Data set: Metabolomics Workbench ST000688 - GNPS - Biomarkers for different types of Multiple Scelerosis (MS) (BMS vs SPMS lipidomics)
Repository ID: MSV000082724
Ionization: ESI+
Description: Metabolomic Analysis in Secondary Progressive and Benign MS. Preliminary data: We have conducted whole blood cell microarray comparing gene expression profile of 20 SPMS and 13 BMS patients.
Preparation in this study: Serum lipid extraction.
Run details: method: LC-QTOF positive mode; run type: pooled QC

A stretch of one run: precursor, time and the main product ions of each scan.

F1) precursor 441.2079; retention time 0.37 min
strong (>30%): 277.102 441.209
medium (5-30%): 112.895 276.901 359.104
weak (<5%): 135.001 149.054 255.119 295.149 299.008 383.168

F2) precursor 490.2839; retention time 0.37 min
strong (>30%): 162.048 186.995 244.953 268.997 326.055 408.958
medium (5-30%): 80.949 104.991 112.895 114.892 150.975 196.862 244.052 252.856 254.822 256.819 268.831 276.900 326.957 351.002 374.731 408.805 490.281
weak (<5%): 185.960 210.049 284.970 392.815 448.981

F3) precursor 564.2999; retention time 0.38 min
strong (>30%): 260.927 400.889 482.891
medium (5-30%): 96.922 112.895 120.966 136.939 138.938 186.993 202.968 218.943 220.940 236.882 244.953 268.998 284.971 302.945 384.913 408.958 424.934 433.003 466.919
weak (<5%): 252.859 262.923 300.947 466.754 466.952 547.278

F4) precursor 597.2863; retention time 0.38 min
strong (>30%): 186.994 268.998 433.004 515.007
medium (5-30%): 104.992 351.001 597.290
weak (<5%): 276.901 293.076 434.006

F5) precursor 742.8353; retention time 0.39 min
strong (>30%): 218.942 300.945 316.919 464.952 480.926 562.927 578.903
medium (5-30%): 136.939 202.968 234.915 260.927 284.971 292.874 382.948 398.923 448.979 496.900 546.956 578.967 644.933 660.904 742.841
weak (<5%): 112.894 276.901 278.897 414.897 424.935 506.940

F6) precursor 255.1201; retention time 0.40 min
strong (>30%): 194.091 237.096
medium (5-30%): 112.892 114.890 165.063 179.067 192.075 193.083
weak (<5%): 104.990 152.058 167.069 186.993 191.066

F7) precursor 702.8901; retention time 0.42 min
strong (>30%): 276.901 292.875 300.945 440.908 522.910 538.883 702.892
medium (5-30%): 112.895 136.939 202.968 218.942 260.927 284.972 293.076 316.921 358.904 374.878 382.947 424.933 448.979 456.882 464.952 480.925 546.955 562.927 604.914 620.886 621.083

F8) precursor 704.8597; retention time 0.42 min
strong (>30%): 278.899 294.873 300.945 442.906 458.881 524.906 540.883
medium (5-30%): 114.892 136.939 218.942 262.924 276.900 284.970 292.875 302.941 360.956 376.933 382.948 448.975 464.951 522.909 540.939 541.092 546.952 606.913 622.887 622.940 645.057

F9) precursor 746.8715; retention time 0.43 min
strong (>30%): 284.972 300.945 466.953 482.919 484.928 506.948 564.924 582.875 588.957 686.904 687.162 746.876
medium (5-30%): 136.939 222.985 276.902 302.945 316.921 318.918 326.974 387.033 402.962 480.923 500.863 566.882 566.916 566.978 582.899 649.285

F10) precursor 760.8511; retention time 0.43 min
strong (>30%): 218.942 268.998 300.946 316.920 318.918 433.003 480.927 482.926 498.898 515.008 580.904 597.010
medium (5-30%): 136.939 186.993 220.941 236.913 276.901 284.969 302.944 398.925 400.920 496.896 562.931 564.926 578.903 596.874 662.909 679.012

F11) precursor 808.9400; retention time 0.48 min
strong (>30%): 300.944 464.950 546.957 644.931 808.940
medium (5-30%): 136.939 218.942 284.970 316.919 324.905 382.950 425.131 448.971 480.926 530.810 530.972 562.921 628.950 666.866 710.952 710.980 711.030 726.931
weak (<5%): 423.150 426.140 464.980 748.788 749.159

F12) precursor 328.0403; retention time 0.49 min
strong (>30%): 167.084 328.040
medium (5-30%): 152.062 164.029 165.068 264.077 293.176 293.210 311.188
weak (<5%): 83.089 120.003 133.100 141.073 163.978 164.006 166.076 172.131 179.105 181.119 195.136 237.108 246.003 246.030 265.216 275.203 311.214 311.289

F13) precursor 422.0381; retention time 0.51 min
strong (>30%): 422.038
medium (5-30%): 256.969 340.074 340.163 387.210 387.256 405.248
weak (<5%): 109.102 114.894 119.048 144.928 149.025 176.009 176.064 200.038 233.940 237.994 241.994 242.015 258.094 271.944 321.137 324.121 340.112 361.039 362.120 362.159 386.277

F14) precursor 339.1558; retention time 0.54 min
strong (>30%): 339.158
medium (5-30%): 144.926 180.982 256.966 257.086 257.146 278.956 279.054 280.162
weak (<5%): 69.041 93.070 97.066 98.976 104.994 119.086 125.095 129.053 133.065 153.090 205.110 209.109 219.017 219.053 257.114 279.151

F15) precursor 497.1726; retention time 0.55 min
strong (>30%): 437.193 497.174
medium (5-30%): 439.199 479.166
weak (<5%): 251.100 415.108

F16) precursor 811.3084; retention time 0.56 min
strong (>30%): 425.135
medium (5-30%): 437.192 453.166
weak (<5%): 397.160 397.194 455.172

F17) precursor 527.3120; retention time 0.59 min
strong (>30%): 113.106 453.167 527.312
medium (5-30%): 469.161
weak (<5%): 112.894 437.189 509.321

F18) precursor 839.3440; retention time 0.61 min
strong (>30%): 453.168
medium (5-30%): 425.136 839.345

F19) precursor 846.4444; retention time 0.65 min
strong (>30%): 415.213 432.239
medium (5-30%): 119.085 281.138 846.447
weak (<5%): 135.080

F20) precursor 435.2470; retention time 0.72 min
strong (>30%): 119.085 120.088 418.221
medium (5-30%): 121.092 135.080 136.083 137.085 283.145 284.144 435.248
weak (<5%): 107.085 229.001 282.142 400.209 417.218

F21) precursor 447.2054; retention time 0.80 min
strong (>30%): 430.251 447.206
medium (5-30%): 165.029 215.126 216.130 297.123 331.130 353.186 387.194
weak (<5%): 111.044 119.086 120.087 129.053 133.100 147.117 175.015 241.061 302.204 391.143 401.344 416.220 429.246 429.336

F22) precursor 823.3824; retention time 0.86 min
strong (>30%): 437.193 823.382
medium (5-30%): 409.173
weak (<5%): 407.185 408.184 438.196 439.198 453.167 454.171 455.170

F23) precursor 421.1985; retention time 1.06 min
strong (>30%): 421.198
medium (5-30%): 338.968 403.319
weak (<5%): 185.097 221.053 256.963 257.002 274.980 301.042 321.144 356.974 356.991 361.152 361.203 375.327 385.306

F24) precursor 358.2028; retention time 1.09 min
strong (>30%): 149.021 205.084 256.963 313.143 341.094 358.203
medium (5-30%): 91.056 93.068 175.144 214.952 245.227 265.063 274.972 281.246 295.268 298.890 299.255 305.253 309.243 313.246 323.219 341.235 341.269
weak (<5%): 241.211 298.950 309.202 340.277 341.304

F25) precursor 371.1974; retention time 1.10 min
strong (>30%): 59.062 268.261 315.132 371.199
medium (5-30%): 57.071 59.080 101.059 111.043 129.052 143.086 145.100 147.063 157.099 175.015 185.129 237.147 241.180 262.090 266.999 289.154 289.173 311.207 339.077 353.288 354.276 355.066
weak (<5%): 95.093 209.075

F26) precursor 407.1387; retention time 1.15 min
strong (>30%): 407.141
medium (5-30%): 175.013 286.972 347.152 351.099 371.294 389.342
weak (<5%): 57.070 59.058 214.951 226.922 295.028 347.296 389.306

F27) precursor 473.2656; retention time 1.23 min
strong (>30%): 59.062 473.265
weak (<5%): 119.082 120.090 378.340 396.344 396.352 402.357 420.362 437.340 455.349 456.249 456.373 471.742

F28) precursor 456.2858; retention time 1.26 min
strong (>30%): 456.286
medium (5-30%): 59.061 88.116 119.086 120.089 156.138 239.144 396.351 420.355 439.345
weak (<5%): 98.094 102.124 120.103 127.080 133.085 135.115 235.209 253.212 279.231 283.178 289.215 320.262 344.942 361.306 375.326 397.201 402.344 438.363

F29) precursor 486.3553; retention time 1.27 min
strong (>30%): 88.112 405.370 415.354 433.365 486.352
medium (5-30%): 151.146 271.164 279.234 291.231 391.363 451.378 469.390
weak (<5%): 59.064 88.075 100.113 119.087 177.108 185.077 263.235 283.169 314.278 399.245 423.381

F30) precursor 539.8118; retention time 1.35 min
strong (>30%): 539.817
medium (5-30%): 104.108 337.272 456.195 479.181 479.197 502.331 503.332 510.280 521.428
weak (<5%): 105.112 184.070 240.100 319.197 343.189 385.282 455.190 473.204 477.385 480.187 481.232 482.326 485.397 499.214 504.416 505.409 522.427 538.096
